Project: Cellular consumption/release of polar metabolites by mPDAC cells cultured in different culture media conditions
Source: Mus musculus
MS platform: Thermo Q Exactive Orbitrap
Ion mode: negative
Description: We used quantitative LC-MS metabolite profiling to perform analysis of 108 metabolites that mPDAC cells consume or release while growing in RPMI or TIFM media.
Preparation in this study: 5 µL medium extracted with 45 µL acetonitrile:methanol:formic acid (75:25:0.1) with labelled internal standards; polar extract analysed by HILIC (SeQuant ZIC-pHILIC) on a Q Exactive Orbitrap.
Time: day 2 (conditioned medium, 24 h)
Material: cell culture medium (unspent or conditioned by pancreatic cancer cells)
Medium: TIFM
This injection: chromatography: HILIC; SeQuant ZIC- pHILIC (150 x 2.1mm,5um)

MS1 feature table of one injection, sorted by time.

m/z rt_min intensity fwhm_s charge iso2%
245.159 12.82 3.6e4 13 - -
137.980 12.82 3.4e4 12 - -
85.250 12.82 3.2e4 6 - -
86.409 12.82 3.0e4 19 - -
196.038 12.84 2.1e5 19 - -
191.007 12.84 2.0e5 19 - -
212.991 12.84 1.6e5 13 - -
147.031 12.84 1.5e5 25 - -
271.336 12.84 5.5e4 7 - -
586.762 12.84 5.0e4 23 - -
216.295 12.84 5.0e4 20 - -
350.358 12.84 4.6e4 23 - -
250.851 12.84 4.3e4 13 - -
98.812 12.84 4.0e4 20 - -
74.219 12.84 4.0e4 8 - -
115.982 12.84 3.5e4 10 - -
638.233 12.84 2.9e4 17 - -
155.717 12.84 2.9e4 16 - -
140.835 12.84 2.9e4 16 - -
329.091 12.84 2.8e4 11 - -
103.898 12.84 2.8e4 8 - -
97.989 12.84 2.5e4 15 - -
637.935 12.86 9.2e4 14 - -
865.169 12.86 7.0e4 18 - -
234.986 12.86 6.0e4 18 - -
98.820 12.86 5.2e4 13 - -
294.404 12.86 4.9e4 17 - -
155.000 12.86 4.7e4 18 - -
224.246 12.86 4.4e4 7 - -
162.539 12.86 4.2e4 17 - -
149.316 12.86 4.0e4 22 - -
79.106 12.86 3.4e4 18 - -
160.951 12.86 3.0e4 16 - -
91.713 12.86 2.3e4 11 - -
190.987 12.88 1.4e5 14 - -
423.955 12.88 9.5e4 7 - -
115.004 12.88 6.7e4 8 - -
662.406 12.88 5.9e4 18 - -
159.545 12.88 4.6e4 11 - -
232.614 12.88 4.1e4 8 - -
158.589 12.88 3.8e4 18 - -
85.196 12.88 3.6e4 11 - -
184.706 12.88 3.2e4 7 - -
86.022 12.88 2.9e4 8 - -
191.038 12.90 1.4e5 20 - -
159.486 12.90 1.1e5 16 - -
191.053 12.90 1.1e5 18 - -
190.965 12.90 7.3e4 16 - -
190.951 12.90 7.0e4 8 - -
175.026 12.90 5.0e4 13 - -
159.427 12.90 4.8e4 11 - -
88.005 12.90 3.7e4 13 - -
384.522 12.90 2.7e4 17 - -
102.372 12.90 2.3e4 6 - -
78.090 12.90 2.0e4 8 - -
191.046 12.92 2.1e5 7 - -
138.020 12.92 4.1e4 7 - -
166.995 12.92 3.4e4 14 - -
115.969 12.92 2.9e4 6 - -
94.972 12.92 2.6e4 14 - -
173.091 12.92 2.6e4 8 - -
124.002 12.92 2.5e4 11 - -
137.992 12.94 4.1e4 6 - -
97.521 12.94 2.5e4 14 - -
261.005 12.94 2.1e4 10 - -
242.963 12.96 3.4e4 12 - -
199.001 12.96 3.2e4 29 - -
167.012 12.96 2.0e4 8 - -
216.983 12.98 3.1e4 6 - -
88.041 12.98 2.5e4 40 - -
130.088 12.98 2.4e4 13 - -
76.342 12.98 2.2e4 25 - -
188.413 12.98 2.1e4 10 - -
191.092 13.00 3.4e4 11 - -
159.490 13.02 5.1e4 5 - -
136.100 13.04 2.3e5 17 - -
136.045 13.04 9.0e4 6 - -
423.939 13.04 4.2e4 12 - -
171.076 13.04 3.8e4 14 - -
662.396 13.04 3.0e4 20 - -
104.004 13.04 3.0e4 12 - -
103.005 13.04 2.3e4 44 - -
132.869 13.04 2.2e4 44 - -
190.999 13.06 5.2e4 11 - -
285.156 13.06 3.8e4 6 - -
145.063 13.06 3.2e4 22 - -
210.974 13.06 3.2e4 20 - -
118.952 13.06 2.9e4 8 - -
74.025 13.06 2.3e4 74 - -
137.029 13.08 5.0e4 27 - -
277.966 13.08 3.1e4 39 - -
383.028 13.08 2.8e4 14 - -
227.073 13.08 2.1e4 12 - -
305.050 13.10 2.0e5 18 1 -
162.961 13.10 3.5e4 14 - -
94.973 13.12 3.3e4 10 - -
172.972 13.14 5.1e4 53 - -
310.067 13.14 3.8e4 20 - -
295.998 13.14 3.7e4 23 - -
139.977 13.18 2.7e4 30 - -
136.045 13.20 8.8e4 13 - -
115.922 13.20 2.3e4 7 - -
423.958 13.22 2.7e4 7 - -
94.978 13.24 8.1e4 17 - -
450.952 13.24 3.1e4 22 - -
154.967 13.28 1.4e5 13 - -
94.994 13.28 1.0e5 22 - -
436.138 13.28 6.3e4 14 - -
172.952 13.28 4.3e4 18 - -
161.011 13.28 3.8e4 13 - -
753.660 13.30 2.2e4 21 - -
172.972 13.32 5.5e4 45 - -
143.036 13.32 2.5e4 30 - -
172.967 13.34 3.8e4 6 - -
480.155 13.34 3.6e4 15 - -
191.059 13.34 2.4e4 11 - -
340.997 13.34 2.1e4 11 - -
76.971 13.36 2.5e5 28 - -
87.009 13.36 8.9e4 24 - -
423.941 13.36 3.4e4 11 - -
373.975 13.36 3.0e4 18 - -
865.182 13.36 2.4e4 18 - -
188.416 13.36 2.4e4 13 - -
423.931 13.38 3.1e4 19 - -
134.019 13.38 2.2e4 41 - -
564.242 13.42 2.9e4 27 - -
94.994 13.44 8.2e4 5 - -
288.952 13.44 2.9e4 24 - -
94.973 13.46 6.9e4 5 - -
191.050 13.46 4.6e4 8 - -
94.991 13.46 4.4e4 6 - -
408.903 13.46 2.3e4 35 - -
234.916 13.46 2.1e4 38 - -
94.978 13.48 8.5e4 15 - -
172.952 13.48 4.3e4 17 - -
637.915 13.48 2.4e4 15 - -
468.110 13.48 2.0e4 7 - -
200.988 13.50 3.1e4 46 - -
115.005 13.52 5.0e4 22 - -
159.483 13.52 3.8e4 28 - -
191.014 13.54 6.3e4 12 - -
158.945 13.54 3.4e4 59 - -
423.968 13.54 3.2e4 10 - -
358.884 13.54 2.6e4 52 - -
348.915 13.54 2.5e4 39 - -
174.949 13.56 7.9e4 53 - -
94.994 13.59 1.1e5 15 - -
262.955 13.59 2.6e4 50 - -
89.044 13.59 2.6e4 13 - -
88.512 13.59 2.3e4 13 - -
325.187 13.61 2.4e4 34 - -
337.901 13.61 2.1e4 56 - -
253.886 13.61 2.1e4 68 - -
523.381 13.61 2.0e4 23 - -
252.926 13.63 5.2e4 46 - -
414.879 13.63 3.5e4 44 - -
241.059 13.65 5.4e4 13 - -
115.004 13.65 5.0e4 5 - -
330.904 13.65 2.7e4 41 - -
135.946 13.67 8.1e4 41 - -
80.917 13.67 5.6e4 49 - -
362.061 13.67 2.1e4 45 - -
484.883 13.69 7.9e4 38 1 -
360.891 13.69 2.4e4 56 - -
115.004 13.71 3.6e4 5 - -
137.942 13.71 3.5e4 42 - -
246.932 13.71 2.5e4 26 - -
102.188 13.71 2.3e4 32 - -
140.979 13.71 2.3e4 16 - -
386.037 13.73 9.8e4 13 - -
423.930 13.73 4.0e4 15 - -
224.918 13.73 2.9e4 52 - -
87.046 13.73 2.3e4 40 - -
78.919 13.75 4.4e4 52 - -
94.973 13.75 3.6e4 13 - -
297.975 13.75 2.1e4 95 - -
131.995 13.77 3.2e4 30 - -
311.171 13.77 2.4e4 75 - -
88.512 13.77 2.2e4 9 - -
163.989 13.77 2.2e4 146 - -
562.862 13.79 2.8e4 36 - -
477.086 13.79 2.5e4 36 - -
412.095 13.81 2.1e4 50 - -
172.952 13.83 4.3e4 35 - -
115.004 13.83 4.2e4 9 - -
172.967 13.83 3.9e4 26 - -
234.874 13.85 7.2e4 48 - -
317.851 13.85 3.3e4 12 - -
320.853 13.85 2.6e4 28 - -
489.071 13.85 2.1e4 28 - -
94.994 13.87 1.1e5 12 - -
316.850 13.87 4.9e4 35 - -
315.851 13.87 4.8e4 25 - -
335.905 13.87 2.5e4 42 - -
398.876 13.87 2.2e4 77 - -
194.942 13.89 3.9e4 53 - -
172.980 13.89 2.1e4 18 - -
238.872 13.93 9.4e4 35 - -
136.045 13.93 7.0e4 7 - -
239.873 13.93 5.3e4 34 - -
